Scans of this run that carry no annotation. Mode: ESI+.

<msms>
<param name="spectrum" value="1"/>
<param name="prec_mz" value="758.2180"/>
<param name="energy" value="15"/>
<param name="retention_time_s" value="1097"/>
<peak_mz>147.0657 207.0325 221.0846 281.0511 282.0505 326.9655 341.0170 355.0685 429.0871 503.1059</peak_mz>
<int>27.1 22.8 23.2 100.0 25.3 16.5 50.7 16.9 15.6 14.2</int>
</msms>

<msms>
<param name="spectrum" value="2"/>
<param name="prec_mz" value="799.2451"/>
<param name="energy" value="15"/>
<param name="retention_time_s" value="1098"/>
<peak_mz>112.8991 193.1440 194.0748 198.1330 226.8432 552.4946 585.8200 597.6539 639.2907 772.6416</peak_mz>
<int>96.4 68.3 68.3 61.6 56.7 85.0 91.7 71.7 90.0 100.0</int>
</msms>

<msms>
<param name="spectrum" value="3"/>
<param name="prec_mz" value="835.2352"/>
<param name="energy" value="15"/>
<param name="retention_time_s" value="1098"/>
<peak_mz>147.0660 221.0839 267.0000 281.0501 282.0509 283.0486 343.0142 355.0688 356.0696 357.0675</peak_mz>
<int>42.7 61.1 50.0 100.0 47.4 60.2 39.4 87.7 76.2 64.6</int>
</msms>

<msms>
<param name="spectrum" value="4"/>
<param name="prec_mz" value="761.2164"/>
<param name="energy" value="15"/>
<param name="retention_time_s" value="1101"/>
<peak_mz>147.0650 221.0833 281.0515 282.0512 283.0479 283.0576 341.0169 342.0185 343.0148 357.0674</peak_mz>
<int>38.8 41.7 100.0 50.2 60.1 23.1 38.1 29.2 47.3 19.3</int>
</msms>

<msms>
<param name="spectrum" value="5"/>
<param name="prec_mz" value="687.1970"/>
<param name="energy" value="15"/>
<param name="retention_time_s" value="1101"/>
<peak_mz>147.0654 207.0325 221.0839 223.0798 266.9985 341.0192 342.0175 343.0150 430.0881 431.0857</peak_mz>
<int>37.3 40.7 51.7 25.9 30.2 60.7 78.5 100.0 26.4 65.8</int>
</msms>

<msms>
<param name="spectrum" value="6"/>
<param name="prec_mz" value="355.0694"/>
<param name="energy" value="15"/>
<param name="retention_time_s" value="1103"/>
<peak_mz>215.0883 222.9411 250.9683 267.0013 268.9779 294.9401 324.9875 326.9635 328.0022 341.0194</peak_mz>
<int>25.8 17.8 33.5 100.0 23.8 23.8 55.8 34.7 27.4 25.4</int>
</msms>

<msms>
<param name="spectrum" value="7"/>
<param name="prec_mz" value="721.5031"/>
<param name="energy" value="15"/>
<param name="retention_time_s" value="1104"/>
<peak_mz>101.0624 114.8929 125.1074 208.1284 272.8754 313.3081 340.3600 402.2667 452.9337 468.3711</peak_mz>
<int>69.3 61.3 64.5 100.0 74.2 51.6 53.2 59.7 48.4 45.2</int>
</msms>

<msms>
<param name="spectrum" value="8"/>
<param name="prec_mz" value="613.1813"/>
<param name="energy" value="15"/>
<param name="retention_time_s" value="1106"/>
<peak_mz>221.0838 266.9976 267.9983 268.9966 281.0536 283.0509 355.0693 357.0667 358.0587 402.9851</peak_mz>
<int>41.9 34.6 24.8 35.0 29.1 28.9 36.0 100.0 42.2 25.3</int>
</msms>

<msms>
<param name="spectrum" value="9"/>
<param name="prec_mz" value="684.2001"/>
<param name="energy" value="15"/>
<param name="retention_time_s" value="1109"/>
<peak_mz>147.0656 207.0325 221.0842 266.9991 281.0505 341.0172 342.0184 355.0692 429.0873 430.0878</peak_mz>
<int>22.1 35.6 43.4 24.9 27.2 100.0 33.3 38.3 51.0 20.1</int>
</msms>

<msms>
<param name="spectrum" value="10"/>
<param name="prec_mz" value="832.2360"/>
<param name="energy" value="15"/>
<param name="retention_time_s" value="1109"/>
<peak_mz>147.0659 207.0314 221.0838 266.9977 281.0504 282.0506 341.0174 355.0688 356.0703 357.0663</peak_mz>
<int>15.6 15.8 45.9 32.8 79.8 16.3 23.5 100.0 38.6 18.3</int>
</msms>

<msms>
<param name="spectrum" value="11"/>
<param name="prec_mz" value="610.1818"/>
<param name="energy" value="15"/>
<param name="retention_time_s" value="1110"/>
<peak_mz>147.0653 221.0842 266.9982 267.9993 281.0504 282.0506 355.0692 356.0704 357.0652 400.9833</peak_mz>
<int>21.2 50.4 75.5 15.1 51.6 11.4 100.0 38.7 23.4 19.2</int>
</msms>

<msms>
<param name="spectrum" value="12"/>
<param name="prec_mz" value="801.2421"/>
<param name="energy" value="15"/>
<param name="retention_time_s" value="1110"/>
<peak_mz>147.0815 184.0730 219.1798 302.2057 378.8946 453.3569 465.7632 601.3925 649.9708 799.1116</peak_mz>
<int>50.3 100.0 70.5 57.4 52.4 52.4 52.4 96.7 82.0 63.9</int>
</msms>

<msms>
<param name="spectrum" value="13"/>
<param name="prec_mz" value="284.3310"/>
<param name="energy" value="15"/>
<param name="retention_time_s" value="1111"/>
<peak_mz>134.9939 178.9648 192.9795 222.9342 250.9672 251.9870 252.9444 266.9995 268.9774 284.3301</peak_mz>
<int>10.4 18.8 11.6 14.7 12.4 7.2 7.5 21.3 9.9 100.0</int>
</msms>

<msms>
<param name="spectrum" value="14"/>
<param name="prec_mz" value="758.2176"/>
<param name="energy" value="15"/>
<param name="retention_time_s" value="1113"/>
<peak_mz>147.0654 207.0320 221.0840 281.0504 282.0506 326.9648 341.0166 342.0171 355.0686 429.0882</peak_mz>
<int>24.3 14.4 25.2 100.0 23.0 16.0 38.8 15.1 15.0 16.9</int>
</msms>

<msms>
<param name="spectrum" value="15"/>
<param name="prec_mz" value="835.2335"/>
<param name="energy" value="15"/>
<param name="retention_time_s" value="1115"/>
<peak_mz>221.0835 266.9992 281.0495 282.0495 283.0473 355.0639 355.0712 356.0699 357.0655 835.2316</peak_mz>
<int>100.0 50.9 99.3 65.6 48.2 40.0 76.0 86.9 72.8 52.1</int>
</msms>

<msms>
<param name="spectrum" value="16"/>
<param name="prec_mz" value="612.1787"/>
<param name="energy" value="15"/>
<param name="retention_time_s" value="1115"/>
<peak_mz>221.0836 266.9992 267.9995 268.9957 281.0486 282.0488 355.0678 356.0713 357.0661 402.9819</peak_mz>
<int>67.3 58.9 48.4 52.3 75.8 24.9 62.1 100.0 97.6 31.5</int>
</msms>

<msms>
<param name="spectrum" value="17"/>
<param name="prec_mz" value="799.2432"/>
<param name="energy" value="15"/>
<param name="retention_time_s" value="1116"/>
<peak_mz>120.8819 122.1100 136.1136 153.0949 184.0713 245.7367 356.0663 357.0631 456.5127 572.5701</peak_mz>
<int>47.8 100.0 6.5 9.6 4.9 5.3 10.0 7.6 5.4 8.3</int>
</msms>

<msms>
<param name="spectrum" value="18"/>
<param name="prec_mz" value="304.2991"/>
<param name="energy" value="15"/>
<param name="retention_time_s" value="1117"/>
<peak_mz>147.1783 206.1191 210.8671 212.2377 246.9006 250.9654 262.1776 265.0202 266.9962 304.2977</peak_mz>
<int>6.5 7.4 4.7 100.0 5.2 6.3 11.4 6.1 7.0 70.4</int>
</msms>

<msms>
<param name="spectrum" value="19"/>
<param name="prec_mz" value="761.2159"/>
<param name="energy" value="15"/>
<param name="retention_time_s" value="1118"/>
<peak_mz>147.0665 221.0846 281.0507 282.0504 283.0488 284.0486 341.0170 342.0184 343.0143 761.2183</peak_mz>
<int>46.5 37.5 100.0 71.0 58.9 26.3 39.6 40.7 31.8 27.9</int>
</msms>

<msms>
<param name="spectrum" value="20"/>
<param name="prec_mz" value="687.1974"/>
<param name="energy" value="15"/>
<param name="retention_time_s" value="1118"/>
<peak_mz>147.0665 207.0319 221.0840 281.0522 341.0164 342.0148 343.0135 355.0686 357.0664 431.0827</peak_mz>
<int>32.3 32.5 43.8 31.0 51.6 35.5 100.0 29.8 40.5 72.2</int>
</msms>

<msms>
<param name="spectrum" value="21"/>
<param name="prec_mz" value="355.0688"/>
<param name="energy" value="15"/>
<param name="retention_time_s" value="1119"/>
<peak_mz>111.0461 201.1613 250.9647 250.9706 251.9681 266.9992 324.9830 326.9600 326.9659 326.9730</peak_mz>
<int>35.8 40.9 33.8 47.2 39.4 77.4 100.0 59.1 58.7 50.8</int>
</msms>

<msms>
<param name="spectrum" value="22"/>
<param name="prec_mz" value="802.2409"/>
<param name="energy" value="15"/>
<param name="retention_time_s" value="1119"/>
<peak_mz>177.1107 184.0718 194.2267 227.1985 283.2614 359.1015 430.2675 506.3900 557.9297 641.7300</peak_mz>
<int>32.2 44.0 96.7 66.9 32.2 44.6 31.4 31.4 100.0 32.2</int>
</msms>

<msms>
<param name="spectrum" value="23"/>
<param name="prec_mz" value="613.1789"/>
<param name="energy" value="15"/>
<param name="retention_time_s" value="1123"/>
<peak_mz>147.0666 221.0835 281.0456 283.0494 355.0685 357.0574 357.0686 358.0678 401.9848 613.1859</peak_mz>
<int>83.3 57.4 58.5 74.3 100.0 57.2 97.2 73.2 60.8 69.0</int>
</msms>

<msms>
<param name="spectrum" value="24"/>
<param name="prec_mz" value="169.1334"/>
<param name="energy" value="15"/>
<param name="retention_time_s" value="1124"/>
<peak_mz>128.0641 137.0724 155.0733</peak_mz>
<int>100.0 73.1 92.3</int>
</msms>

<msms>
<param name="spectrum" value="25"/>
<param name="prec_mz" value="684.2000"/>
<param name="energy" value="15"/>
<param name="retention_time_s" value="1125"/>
<peak_mz>147.0663 207.0325 221.0840 266.9989 281.0505 341.0170 342.0182 343.0132 355.0699 429.0878</peak_mz>
<int>21.1 41.3 34.8 33.1 28.3 100.0 29.7 18.9 32.5 52.1</int>
</msms>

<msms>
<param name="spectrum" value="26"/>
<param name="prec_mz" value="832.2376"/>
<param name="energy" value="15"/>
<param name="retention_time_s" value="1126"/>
<peak_mz>207.0324 221.0844 266.9987 281.0509 326.9651 341.0179 355.0692 356.0699 357.0674 832.2363</peak_mz>
<int>16.8 48.8 36.1 67.8 16.9 21.9 100.0 32.9 16.9 19.5</int>
</msms>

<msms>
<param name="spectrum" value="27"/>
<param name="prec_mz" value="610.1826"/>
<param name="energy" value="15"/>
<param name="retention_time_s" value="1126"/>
<peak_mz>147.0652 221.0844 222.0852 266.9992 267.9990 281.0507 355.0689 356.0679 357.0685 400.9828</peak_mz>
<int>11.8 52.4 12.0 61.5 22.0 48.4 100.0 20.2 20.7 17.1</int>
</msms>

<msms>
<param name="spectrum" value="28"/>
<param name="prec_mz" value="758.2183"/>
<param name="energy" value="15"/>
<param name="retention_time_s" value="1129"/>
<peak_mz>147.0663 207.0320 221.0846 266.9993 281.0507 282.0509 326.9656 341.0170 342.0182 355.0679</peak_mz>
<int>26.5 20.7 25.8 18.1 100.0 28.4 16.7 44.8 15.8 16.8</int>
</msms>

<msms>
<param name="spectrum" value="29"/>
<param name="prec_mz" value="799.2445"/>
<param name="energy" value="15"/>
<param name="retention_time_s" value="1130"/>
<peak_mz>105.9803 184.0742 303.7007 340.1302 350.1715 371.2919 386.7010 665.2686 758.3010 771.6241</peak_mz>
<int>64.6 100.0 34.4 39.6 35.4 34.4 39.6 56.2 37.5 42.7</int>
</msms>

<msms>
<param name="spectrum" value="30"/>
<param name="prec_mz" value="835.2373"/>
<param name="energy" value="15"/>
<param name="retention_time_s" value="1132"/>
<peak_mz>221.0859 223.0798 281.0504 282.0515 283.0463 355.0664 355.0767 356.0704 357.0685 358.0678</peak_mz>
<int>67.0 39.8 100.0 49.1 53.0 57.2 40.5 75.7 95.7 38.2</int>
</msms>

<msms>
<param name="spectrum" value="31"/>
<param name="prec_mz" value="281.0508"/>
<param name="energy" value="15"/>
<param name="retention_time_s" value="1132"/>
<peak_mz>151.1320 202.0510 205.0209 222.9354 250.9696 263.1745 265.0190 266.9981 267.0080 281.0492</peak_mz>
<int>27.2 25.0 37.3 52.5 89.2 22.2 24.5 100.0 29.2 39.5</int>
</msms>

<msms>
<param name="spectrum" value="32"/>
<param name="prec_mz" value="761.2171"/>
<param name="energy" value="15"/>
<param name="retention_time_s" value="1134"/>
<peak_mz>147.0659 207.0326 221.0850 281.0501 282.0522 283.0478 342.0152 343.0135 431.0855 761.2173</peak_mz>
<int>34.7 44.1 44.4 100.0 86.9 94.5 32.2 53.9 40.0 34.2</int>
</msms>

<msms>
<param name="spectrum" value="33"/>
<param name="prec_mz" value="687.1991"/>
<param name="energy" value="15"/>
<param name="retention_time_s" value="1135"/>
<peak_mz>207.0313 209.0292 266.9980 341.0167 342.0193 343.0132 344.0164 429.0847 430.0868 431.0836</peak_mz>
<int>47.2 31.8 40.2 56.4 47.8 100.0 48.1 31.9 39.3 55.3</int>
</msms>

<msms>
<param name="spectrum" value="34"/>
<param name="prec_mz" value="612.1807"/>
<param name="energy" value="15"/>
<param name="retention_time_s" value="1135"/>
<peak_mz>147.0666 170.9301 221.0828 266.9993 268.9959 281.0502 282.0498 355.0682 356.0700 357.0685</peak_mz>
<int>49.0 56.4 42.7 100.0 58.1 64.6 68.4 83.8 74.5 86.0</int>
</msms>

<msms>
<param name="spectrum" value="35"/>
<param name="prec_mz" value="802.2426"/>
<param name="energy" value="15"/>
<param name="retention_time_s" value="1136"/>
<peak_mz>241.9565 324.9900 367.3363 377.2994 405.0807 471.0321 521.4259 550.6910 728.5335 787.5487</peak_mz>
<int>97.9 85.1 80.9 76.6 68.1 100.0 97.9 72.4 76.6 72.4</int>
</msms>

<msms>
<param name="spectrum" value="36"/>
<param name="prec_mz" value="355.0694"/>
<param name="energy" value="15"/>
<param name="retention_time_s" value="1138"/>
<peak_mz>185.1107 206.8510 250.9655 266.9951 268.9937 327.0030 339.1861 341.0093 341.0182 355.0699</peak_mz>
<int>48.4 46.2 100.0 65.1 38.7 50.6 75.9 36.8 70.9 52.9</int>
</msms>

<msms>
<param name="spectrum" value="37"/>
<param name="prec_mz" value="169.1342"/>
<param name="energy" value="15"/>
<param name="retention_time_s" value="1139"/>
<peak_mz>111.0576 133.0134 133.0777 134.9956 141.0700 145.0594</peak_mz>
<int>83.8 100.0 79.0 79.0 94.7 79.0</int>
</msms>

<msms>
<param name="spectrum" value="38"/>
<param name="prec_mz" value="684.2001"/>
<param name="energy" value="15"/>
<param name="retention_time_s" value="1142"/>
<peak_mz>147.0657 207.0326 221.0841 266.9991 281.0508 341.0173 342.0162 355.0688 429.0869 430.0875</peak_mz>
<int>24.5 32.3 41.7 28.4 26.2 100.0 30.7 32.5 49.9 28.4</int>
</msms>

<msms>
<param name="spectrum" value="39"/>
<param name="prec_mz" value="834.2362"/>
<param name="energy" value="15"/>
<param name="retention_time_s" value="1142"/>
<peak_mz>147.0655 207.0327 221.0829 266.9981 281.0515 282.0513 283.0488 355.0691 356.0684 357.0648</peak_mz>
<int>25.1 18.9 27.4 21.3 71.8 25.1 25.5 100.0 72.1 52.4</int>
</msms>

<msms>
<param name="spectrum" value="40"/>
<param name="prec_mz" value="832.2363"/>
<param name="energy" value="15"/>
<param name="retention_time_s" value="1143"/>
<peak_mz>147.0659 221.0844 266.9988 281.0506 282.0498 341.0175 355.0698 356.0696 357.0681 832.2401</peak_mz>
<int>21.0 40.2 24.3 68.9 18.4 19.4 100.0 26.5 21.6 17.4</int>
</msms>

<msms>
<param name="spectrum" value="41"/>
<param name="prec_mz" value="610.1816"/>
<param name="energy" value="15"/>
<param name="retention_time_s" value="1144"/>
<peak_mz>147.0654 221.0852 266.9994 267.9984 268.9940 281.0498 355.0698 356.0698 357.0677 400.9849</peak_mz>
<int>18.4 48.2 71.1 19.5 15.7 47.7 100.0 41.6 23.6 20.2</int>
</msms>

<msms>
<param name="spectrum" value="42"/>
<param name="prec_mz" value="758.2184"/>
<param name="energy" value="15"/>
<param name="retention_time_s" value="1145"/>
<peak_mz>147.0661 207.0327 221.0849 281.0509 282.0519 326.9648 341.0170 355.0707 415.0354 429.0865</peak_mz>
<int>21.7 17.7 23.3 100.0 30.2 15.2 41.4 18.9 14.4 17.2</int>
</msms>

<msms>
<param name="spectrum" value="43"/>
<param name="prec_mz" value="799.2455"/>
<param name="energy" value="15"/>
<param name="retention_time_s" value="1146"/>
<peak_mz>139.1210 302.0958 357.8522 376.4420 383.0634 416.0645 425.6545 631.6412 650.3256 701.4351</peak_mz>
<int>76.5 76.5 78.4 90.2 80.4 70.6 88.2 100.0 100.0 72.6</int>
</msms>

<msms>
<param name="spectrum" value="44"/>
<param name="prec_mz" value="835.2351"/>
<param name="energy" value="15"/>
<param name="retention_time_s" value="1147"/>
<peak_mz>221.0841 223.0824 266.9966 281.0502 283.0481 343.0175 355.0675 356.0685 357.0641 357.0744</peak_mz>
<int>46.5 27.0 41.4 100.0 58.5 28.0 88.0 82.4 61.4 52.9</int>
</msms>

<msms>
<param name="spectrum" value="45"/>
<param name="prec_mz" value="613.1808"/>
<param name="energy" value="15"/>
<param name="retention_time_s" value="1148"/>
<peak_mz>266.9982 268.9985 281.0457 283.0511 355.0684 356.0681 357.0624 357.0732 358.0720 402.9839</peak_mz>
<int>34.4 47.0 35.8 53.7 89.4 45.4 100.0 44.0 48.5 32.6</int>
</msms>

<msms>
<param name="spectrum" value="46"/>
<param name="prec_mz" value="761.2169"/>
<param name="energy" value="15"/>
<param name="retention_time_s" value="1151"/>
<peak_mz>221.0837 222.0827 281.0501 282.0463 282.0524 283.0485 341.0128 343.0131 355.0689 417.0344</peak_mz>
<int>56.2 21.7 100.0 21.7 45.7 93.4 21.1 43.4 27.2 24.1</int>
</msms>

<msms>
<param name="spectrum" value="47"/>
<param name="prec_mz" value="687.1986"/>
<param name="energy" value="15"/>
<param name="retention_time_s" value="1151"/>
<peak_mz>147.0659 207.0340 341.0156 342.0157 343.0168 344.0171 357.0672 430.0869 431.0854 687.1972</peak_mz>
<int>37.5 42.7 47.4 51.1 100.0 32.4 36.2 33.9 63.5 40.3</int>
</msms>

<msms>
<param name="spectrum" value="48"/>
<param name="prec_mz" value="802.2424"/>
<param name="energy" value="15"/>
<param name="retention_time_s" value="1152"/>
<peak_mz>113.0834 114.8917 227.2020 334.6946 446.2760 623.4116 727.9576 755.6509 774.6675 800.6163</peak_mz>
<int>64.8 72.2 75.9 70.4 61.1 100.0 90.7 61.1 66.7 74.1</int>
</msms>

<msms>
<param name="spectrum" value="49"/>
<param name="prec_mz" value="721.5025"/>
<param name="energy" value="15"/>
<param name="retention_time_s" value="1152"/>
<peak_mz>109.1023 123.0893 255.2378 373.1224 381.3658 438.3529 645.4962 694.5980 703.4916 709.4283</peak_mz>
<int>93.6 100.0 76.6 74.5 89.4 68.1 63.8 74.5 87.3 97.9</int>
</msms>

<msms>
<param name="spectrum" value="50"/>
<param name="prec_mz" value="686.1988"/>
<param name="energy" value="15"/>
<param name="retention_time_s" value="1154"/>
<peak_mz>207.0325 221.0834 266.9996 341.0166 342.0173 343.0138 355.0689 356.0681 430.0883 431.0848</peak_mz>
<int>54.4 47.7 39.3 90.5 100.0 75.3 34.9 36.5 52.3 44.6</int>
</msms>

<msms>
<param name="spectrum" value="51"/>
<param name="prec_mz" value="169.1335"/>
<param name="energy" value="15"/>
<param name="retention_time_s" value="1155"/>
<peak_mz>107.0315 151.0246 153.0890 153.1405 154.0965 169.1360</peak_mz>
<int>57.5 50.7 46.8 68.1 100.0 95.8</int>
</msms>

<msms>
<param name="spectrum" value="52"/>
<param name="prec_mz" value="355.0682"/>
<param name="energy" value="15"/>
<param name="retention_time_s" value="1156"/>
<peak_mz>157.0889 250.9654 256.1326 266.9979 311.3123 327.0024 328.0096 339.1899 341.0076 341.0211</peak_mz>
<int>29.7 100.0 28.0 62.7 38.1 28.0 28.0 64.4 40.7 29.7</int>
</msms>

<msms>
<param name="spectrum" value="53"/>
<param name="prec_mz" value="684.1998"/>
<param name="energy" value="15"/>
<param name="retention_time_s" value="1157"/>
<peak_mz>147.0663 207.0321 221.0843 266.9990 281.0498 341.0170 342.0180 343.0176 355.0694 429.0874</peak_mz>
<int>17.1 30.0 42.0 33.3 27.7 100.0 32.0 19.6 32.6 39.2</int>
</msms>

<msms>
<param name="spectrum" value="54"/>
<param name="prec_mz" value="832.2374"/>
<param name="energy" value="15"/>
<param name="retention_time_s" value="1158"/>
<peak_mz>147.0662 207.0328 221.0843 266.9990 281.0510 341.0172 355.0693 356.0696 357.0675 832.2367</peak_mz>
<int>20.7 19.4 51.3 30.8 70.7 23.0 100.0 42.9 22.5 17.2</int>
</msms>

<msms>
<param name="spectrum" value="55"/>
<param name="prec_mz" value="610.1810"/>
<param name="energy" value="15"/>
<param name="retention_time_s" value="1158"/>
<peak_mz>147.0660 221.0843 266.9977 269.0003 281.0507 282.0531 355.0678 356.0688 357.0663 400.9828</peak_mz>
<int>23.6 48.0 63.5 11.3 52.3 12.5 100.0 40.6 18.3 20.5</int>
</msms>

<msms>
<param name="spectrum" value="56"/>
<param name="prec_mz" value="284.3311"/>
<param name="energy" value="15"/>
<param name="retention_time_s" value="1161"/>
<peak_mz>178.9630 180.1054 193.1077 240.2399 250.9698 251.9631 252.9534 266.9985 268.0005 284.3302</peak_mz>
<int>12.3 11.1 8.8 11.8 34.5 10.7 9.4 15.2 10.7 100.0</int>
</msms>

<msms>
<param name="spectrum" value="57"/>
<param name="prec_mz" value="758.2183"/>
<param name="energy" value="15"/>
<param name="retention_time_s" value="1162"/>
<peak_mz>147.0658 207.0328 221.0841 281.0506 282.0511 326.9651 341.0170 342.0185 355.0709 758.2201</peak_mz>
<int>23.4 18.2 26.2 100.0 20.4 14.7 47.6 14.1 16.9 18.2</int>
</msms>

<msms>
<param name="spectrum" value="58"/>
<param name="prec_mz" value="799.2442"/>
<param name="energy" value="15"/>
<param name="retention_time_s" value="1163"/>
<peak_mz>184.0744 185.0745 207.1408 228.0247 316.3143 488.0577 497.3961 524.4727 553.4924 772.6382</peak_mz>
<int>54.5 67.3 67.3 98.2 58.2 89.1 80.0 100.0 63.6 54.7</int>
</msms>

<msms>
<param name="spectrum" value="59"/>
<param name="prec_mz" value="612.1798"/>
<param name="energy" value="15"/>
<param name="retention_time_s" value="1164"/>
<peak_mz>221.0850 266.9988 267.9986 268.9944 281.0513 355.0699 356.0640 356.0735 357.0685 402.9859</peak_mz>
<int>78.2 100.0 40.6 39.5 70.7 96.0 38.5 56.7 64.5 39.2</int>
</msms>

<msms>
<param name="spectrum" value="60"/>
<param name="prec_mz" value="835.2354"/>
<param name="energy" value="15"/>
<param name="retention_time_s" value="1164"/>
<peak_mz>221.0860 222.0860 266.9963 281.0507 282.0500 355.0709 356.0698 357.0671 358.0664 835.2365</peak_mz>
<int>81.6 36.1 31.1 66.5 63.9 100.0 87.9 79.3 58.5 42.4</int>
</msms>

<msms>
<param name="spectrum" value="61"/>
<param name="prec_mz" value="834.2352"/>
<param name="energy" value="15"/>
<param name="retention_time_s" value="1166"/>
<peak_mz>207.0319 221.0840 266.9985 281.0497 282.0522 283.0485 341.0165 355.0697 356.0706 357.0701</peak_mz>
<int>25.9 48.1 35.2 64.4 35.4 28.6 24.0 100.0 80.5 33.8</int>
</msms>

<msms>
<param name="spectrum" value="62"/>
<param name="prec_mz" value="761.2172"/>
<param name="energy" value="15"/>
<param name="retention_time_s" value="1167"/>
<peak_mz>147.0662 207.0314 221.0831 281.0507 282.0492 283.0492 341.0164 342.0147 343.0149 505.1055</peak_mz>
<int>25.3 47.4 27.4 100.0 43.0 81.5 39.3 44.2 30.5 39.4</int>
</msms>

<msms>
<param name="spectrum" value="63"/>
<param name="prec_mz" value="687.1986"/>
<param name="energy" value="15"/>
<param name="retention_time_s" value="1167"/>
<peak_mz>207.0322 221.0854 341.0171 342.0179 343.0154 344.0120 356.0685 357.0706 429.0883 431.0832</peak_mz>
<int>25.2 32.7 31.8 42.5 100.0 21.2 18.6 18.4 20.6 30.7</int>
</msms>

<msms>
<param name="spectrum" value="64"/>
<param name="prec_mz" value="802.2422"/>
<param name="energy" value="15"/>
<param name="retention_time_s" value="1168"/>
<peak_mz>109.9665 165.0834 245.0808 256.2347 340.9229 341.0095 358.6752 418.3930 547.3105 548.4588</peak_mz>
<int>53.7 72.2 66.7 68.5 98.1 61.1 61.1 100.0 68.5 51.9</int>
</msms>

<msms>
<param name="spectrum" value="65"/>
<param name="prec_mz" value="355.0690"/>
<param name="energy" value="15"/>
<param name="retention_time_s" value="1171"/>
<peak_mz>113.1400 140.8642 147.1074 163.0721 240.9493 250.9648 266.9980 311.1813 339.1796 340.1856</peak_mz>
<int>100.0 22.8 36.5 28.7 39.5 26.1 91.3 23.4 32.9 31.1</int>
</msms>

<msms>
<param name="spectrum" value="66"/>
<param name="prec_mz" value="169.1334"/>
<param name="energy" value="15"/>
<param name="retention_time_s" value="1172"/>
<peak_mz>137.1062 140.3204</peak_mz>
<int>100.0 68.2</int>
</msms>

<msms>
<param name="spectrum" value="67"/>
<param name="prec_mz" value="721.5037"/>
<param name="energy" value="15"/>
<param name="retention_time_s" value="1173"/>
<peak_mz>112.8992 117.0731 230.1664 280.2633 287.1966 363.2677 513.3909 599.1140 679.3243 706.4936</peak_mz>
<int>100.0 81.2 60.4 50.0 56.2 54.2 60.4 64.6 93.8 52.1</int>
</msms>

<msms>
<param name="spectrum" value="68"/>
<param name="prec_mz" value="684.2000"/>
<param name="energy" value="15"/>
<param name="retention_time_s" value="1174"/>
<peak_mz>147.0661 207.0319 221.0847 266.9977 281.0510 341.0172 342.0170 355.0691 429.0877 430.0861</peak_mz>
<int>23.0 30.7 38.6 17.7 29.0 100.0 28.1 32.0 38.1 20.8</int>
</msms>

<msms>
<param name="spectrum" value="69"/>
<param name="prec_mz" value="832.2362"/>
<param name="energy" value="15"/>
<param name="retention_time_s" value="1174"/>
<peak_mz>207.0318 221.0844 281.0511 282.0512 326.9638 341.0173 355.0698 356.0707 357.0677 832.2406</peak_mz>
<int>13.7 40.9 56.9 20.8 15.9 23.6 100.0 27.7 21.4 14.9</int>
</msms>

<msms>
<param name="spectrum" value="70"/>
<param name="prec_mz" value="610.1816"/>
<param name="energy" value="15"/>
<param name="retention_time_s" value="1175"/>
<peak_mz>147.0647 221.0845 267.0003 268.9956 281.0508 326.9659 355.0693 356.0703 400.9830 610.1865</peak_mz>
<int>19.8 49.0 82.6 14.6 47.5 16.0 100.0 46.6 28.1 17.3</int>
</msms>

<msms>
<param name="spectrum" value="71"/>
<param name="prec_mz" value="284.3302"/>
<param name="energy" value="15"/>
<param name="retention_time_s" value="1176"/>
<peak_mz>178.9628 203.1541 224.9323 240.2312 245.1750 266.1746 266.9922 267.9909 269.0013 284.3289</peak_mz>
<int>10.8 7.4 14.3 14.9 9.4 8.3 20.9 7.2 9.4 100.0</int>
</msms>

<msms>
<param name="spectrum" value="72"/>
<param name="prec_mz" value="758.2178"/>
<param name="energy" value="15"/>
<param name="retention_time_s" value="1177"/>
<peak_mz>207.0325 221.0842 281.0503 282.0516 326.9637 341.0174 355.0694 415.0345 429.0876 758.2201</peak_mz>
<int>16.1 27.3 100.0 24.6 14.5 44.7 16.7 17.6 18.3 14.8</int>
</msms>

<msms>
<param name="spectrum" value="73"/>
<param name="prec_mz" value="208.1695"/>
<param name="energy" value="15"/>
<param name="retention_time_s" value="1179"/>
<peak_mz>148.0755 162.0918 165.1120 176.1072 177.1133 177.1194 178.1222 192.1379 193.1450 208.1689</peak_mz>
<int>9.4 17.9 6.5 29.5 9.1 5.1 50.5 100.0 73.7 93.0</int>
</msms>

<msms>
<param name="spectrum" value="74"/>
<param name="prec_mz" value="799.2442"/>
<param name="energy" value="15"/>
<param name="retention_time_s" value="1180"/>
<peak_mz>126.9388 228.1579 228.1650 262.7562 355.0586 356.9142 409.0102 547.5812 686.9762 774.6102</peak_mz>
<int>100.0 47.0 37.4 71.1 49.4 36.1 43.4 68.7 38.5 54.2</int>
</msms>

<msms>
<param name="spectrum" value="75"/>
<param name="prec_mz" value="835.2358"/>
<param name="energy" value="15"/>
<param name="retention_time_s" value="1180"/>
<peak_mz>207.0324 221.0848 281.0516 282.0535 283.0464 355.0683 356.0732 357.0665 358.0677 835.2408</peak_mz>
<int>43.8 41.3 75.2 39.5 27.0 100.0 55.2 68.0 37.1 33.3</int>
</msms>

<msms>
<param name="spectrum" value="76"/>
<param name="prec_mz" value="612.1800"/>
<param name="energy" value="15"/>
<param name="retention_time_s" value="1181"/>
<peak_mz>221.0839 222.0852 266.9980 267.9954 268.9951 281.0513 355.0669 356.0721 357.0688 358.0683</peak_mz>
<int>59.5 38.6 100.0 46.2 42.6 60.1 61.9 93.8 90.0 36.1</int>
</msms>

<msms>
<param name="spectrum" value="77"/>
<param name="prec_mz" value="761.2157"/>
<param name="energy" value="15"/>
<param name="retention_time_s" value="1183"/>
<peak_mz>147.0659 221.0844 281.0500 282.0524 283.0468 341.0161 342.0171 343.0144 505.1039 761.2123</peak_mz>
<int>26.0 29.8 100.0 55.4 55.2 23.4 30.1 29.8 20.4 20.4</int>
</msms>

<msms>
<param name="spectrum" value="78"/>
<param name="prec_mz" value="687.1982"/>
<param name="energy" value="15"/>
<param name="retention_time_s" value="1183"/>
<peak_mz>147.0666 209.0270 222.0856 266.9974 341.0181 342.0168 343.0139 344.0155 429.0870 431.0830</peak_mz>
<int>36.8 21.9 40.2 31.3 52.8 63.2 100.0 32.7 31.2 46.8</int>
</msms>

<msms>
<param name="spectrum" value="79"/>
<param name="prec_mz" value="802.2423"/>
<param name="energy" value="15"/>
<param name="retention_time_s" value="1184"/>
<peak_mz>314.7106 422.9355 493.4004 505.3948 529.0382 534.4677 537.4977 633.3845 720.8973 777.6558</peak_mz>
<int>53.0 39.0 37.0 36.0 35.0 60.0 34.0 100.0 94.0 37.0</int>
</msms>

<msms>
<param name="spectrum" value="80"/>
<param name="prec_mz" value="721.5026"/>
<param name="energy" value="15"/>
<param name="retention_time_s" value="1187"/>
<peak_mz>169.1071 188.1302 341.0173 343.0551 359.2430 565.0996 565.1315 565.1968 567.2484 630.7560</peak_mz>
<int>4.9 4.4 4.7 4.3 3.8 100.0 4.6 4.9 10.8 4.0</int>
</msms>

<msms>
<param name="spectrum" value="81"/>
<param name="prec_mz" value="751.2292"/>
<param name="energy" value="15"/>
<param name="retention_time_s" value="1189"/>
<peak_mz>176.8732 272.0239 294.2312 307.1057 368.1086 395.3901 448.7081 611.1780 722.5160 745.9528</peak_mz>
<int>55.8 65.6 54.1 57.4 54.1 54.1 67.2 100.0 60.6 55.8</int>
</msms>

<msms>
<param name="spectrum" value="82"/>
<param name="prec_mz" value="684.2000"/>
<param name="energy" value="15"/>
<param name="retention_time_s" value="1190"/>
<peak_mz>207.0320 221.0837 266.9977 281.0504 341.0171 342.0184 355.0680 429.0875 430.0886 684.2000</peak_mz>
<int>41.3 41.5 26.1 26.4 100.0 35.6 26.2 47.0 25.1 18.4</int>
</msms>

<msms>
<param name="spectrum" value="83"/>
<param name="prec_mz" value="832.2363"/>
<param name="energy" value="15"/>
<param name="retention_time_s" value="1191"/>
<peak_mz>147.0661 221.0845 266.9992 281.0506 282.0506 341.0159 355.0689 356.0692 357.0658 832.2361</peak_mz>
<int>19.1 51.6 32.1 90.1 19.1 32.2 100.0 44.7 22.5 27.4</int>
</msms>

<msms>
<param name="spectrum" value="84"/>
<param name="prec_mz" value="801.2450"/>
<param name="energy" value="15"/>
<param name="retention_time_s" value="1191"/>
<peak_mz>125.0032 145.0473 184.0718 370.3766 477.3285 544.3936 546.4249 551.5007 772.6566 774.6610</peak_mz>
<int>85.2 76.0 94.5 77.8 100.0 76.0 68.5 74.1 68.5 74.1</int>
</msms>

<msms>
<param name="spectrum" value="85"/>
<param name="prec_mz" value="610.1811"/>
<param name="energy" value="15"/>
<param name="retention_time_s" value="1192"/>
<peak_mz>147.0665 221.0844 265.0179 266.9976 268.9953 281.0502 355.0698 356.0675 357.0668 400.9841</peak_mz>
<int>23.2 52.4 10.7 68.1 9.6 51.4 100.0 27.4 32.5 15.5</int>
</msms>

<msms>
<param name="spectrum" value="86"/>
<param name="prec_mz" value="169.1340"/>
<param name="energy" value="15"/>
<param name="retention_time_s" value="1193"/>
<peak_mz>143.0733 169.1347</peak_mz>
<int>23.3 100.0</int>
</msms>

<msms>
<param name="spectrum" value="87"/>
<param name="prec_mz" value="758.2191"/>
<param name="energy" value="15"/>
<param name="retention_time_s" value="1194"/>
<peak_mz>147.0656 207.0327 221.0847 281.0502 282.0520 283.0495 326.9656 341.0179 355.0688 429.0865</peak_mz>
<int>24.5 17.4 25.5 100.0 24.5 16.7 22.6 52.5 19.6 16.2</int>
</msms>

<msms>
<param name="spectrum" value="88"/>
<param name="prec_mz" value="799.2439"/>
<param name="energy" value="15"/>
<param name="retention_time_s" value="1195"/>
<peak_mz>103.0718 151.0763 184.0679 295.2630 397.2895 540.4388 596.3350 668.4911 697.6290 753.9148</peak_mz>
<int>61.4 43.4 59.0 100.0 42.2 60.3 53.0 47.0 67.5 47.0</int>
</msms>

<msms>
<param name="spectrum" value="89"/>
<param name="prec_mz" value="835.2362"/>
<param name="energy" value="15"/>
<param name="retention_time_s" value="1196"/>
<peak_mz>147.0669 221.0842 281.0500 282.0512 283.0478 355.0688 356.0697 357.0629 357.0724 358.0649</peak_mz>
<int>31.4 56.8 74.6 36.1 57.5 100.0 41.0 40.2 29.5 18.6</int>
</msms>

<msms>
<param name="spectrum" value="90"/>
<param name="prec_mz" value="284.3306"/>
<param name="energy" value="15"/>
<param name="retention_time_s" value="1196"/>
<peak_mz>143.0884 224.9202 237.9590 240.2313 250.9679 253.9406 267.0036 267.9981 272.1262 284.3321</peak_mz>
<int>17.6 10.8 16.1 10.2 31.7 10.2 21.0 12.7 13.0 100.0</int>
</msms>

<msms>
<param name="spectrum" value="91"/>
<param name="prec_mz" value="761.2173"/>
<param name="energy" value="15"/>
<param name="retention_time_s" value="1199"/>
<peak_mz>147.0654 207.0322 221.0840 223.0847 281.0447 281.0511 282.0519 283.0486 341.0176 343.0154</peak_mz>
<int>28.4 39.2 33.0 21.3 29.8 100.0 88.8 92.5 26.0 64.4</int>
</msms>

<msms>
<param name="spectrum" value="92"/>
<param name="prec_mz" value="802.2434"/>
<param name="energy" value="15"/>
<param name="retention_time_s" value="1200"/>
<peak_mz>149.0951 283.9909 312.3219 503.1598 544.9114 630.5142 665.4158 753.7285 757.6326 787.8568</peak_mz>
<int>60.6 51.5 69.7 62.1 65.1 51.5 100.0 62.1 81.8 56.1</int>
</msms>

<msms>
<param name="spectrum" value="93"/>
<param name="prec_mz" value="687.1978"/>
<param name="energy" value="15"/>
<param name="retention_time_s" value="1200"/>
<peak_mz>207.0302 221.0833 268.9968 281.0517 341.0182 342.0175 343.0113 343.0172 357.0665 431.0873</peak_mz>
<int>57.0 85.8 56.7 42.6 78.6 92.1 51.1 100.0 55.1 73.2</int>
</msms>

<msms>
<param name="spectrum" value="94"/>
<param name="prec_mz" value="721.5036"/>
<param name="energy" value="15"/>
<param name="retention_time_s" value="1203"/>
<peak_mz>114.8933 116.1142 271.2422 413.1364 416.3007 423.3672 433.2177 499.1446 623.4820 708.1890</peak_mz>
<int>100.0 88.9 52.4 65.1 47.6 50.8 88.9 63.5 50.8 52.4</int>
</msms>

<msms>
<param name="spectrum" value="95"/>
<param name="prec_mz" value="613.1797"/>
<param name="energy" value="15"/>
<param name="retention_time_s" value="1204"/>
<peak_mz>147.0643 148.0686 221.0787 267.0001 268.9911 282.0560 328.9639 355.0719 357.0680 358.0630</peak_mz>
<int>22.0 23.0 27.4 100.0 40.0 23.7 25.8 71.2 92.0 34.4</int>
</msms>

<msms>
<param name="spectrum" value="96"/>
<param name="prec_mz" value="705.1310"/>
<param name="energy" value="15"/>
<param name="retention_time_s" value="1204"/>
<peak_mz>242.8773 334.8911 357.0649 427.3471 438.6926 529.1379 555.3042 585.7299 679.7092 705.1313</peak_mz>
<int>13.0 21.0 9.8 10.5 17.7 11.6 11.2 10.9 13.4 100.0</int>
</msms>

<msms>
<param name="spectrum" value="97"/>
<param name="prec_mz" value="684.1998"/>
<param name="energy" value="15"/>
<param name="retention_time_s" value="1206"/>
<peak_mz>207.0322 221.0845 266.9971 281.0493 341.0171 342.0175 343.0164 355.0688 429.0858 430.0880</peak_mz>
<int>39.3 41.8 26.8 23.6 100.0 44.6 24.2 37.2 52.3 31.7</int>
</msms>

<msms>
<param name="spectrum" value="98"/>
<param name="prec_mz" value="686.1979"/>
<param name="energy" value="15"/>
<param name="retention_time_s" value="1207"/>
<peak_mz>207.0325 221.0840 266.9998 281.0510 341.0171 342.0165 343.0163 355.0702 356.0687 431.0838</peak_mz>
<int>51.3 87.6 42.5 54.9 100.0 92.0 80.4 72.4 46.4 56.0</int>
</msms>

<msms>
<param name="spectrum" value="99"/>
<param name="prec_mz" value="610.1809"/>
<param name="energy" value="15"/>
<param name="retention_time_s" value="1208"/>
<peak_mz>147.0653 221.0841 266.9987 268.0009 281.0500 355.0685 356.0692 357.0693 400.9824 401.9836</peak_mz>
<int>24.5 48.4 72.9 19.7 52.0 100.0 40.4 14.7 23.9 13.2</int>
</msms>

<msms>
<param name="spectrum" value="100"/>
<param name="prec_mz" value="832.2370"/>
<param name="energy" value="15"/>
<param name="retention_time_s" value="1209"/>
<peak_mz>147.0669 207.0342 221.0848 266.9977 281.0512 326.9658 341.0186 355.0692 356.0719 415.0353</peak_mz>
<int>25.3 17.4 43.4 33.8 66.1 19.1 29.6 100.0 21.7 15.2</int>
</msms>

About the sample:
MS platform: Waters SYNAPT G2-S
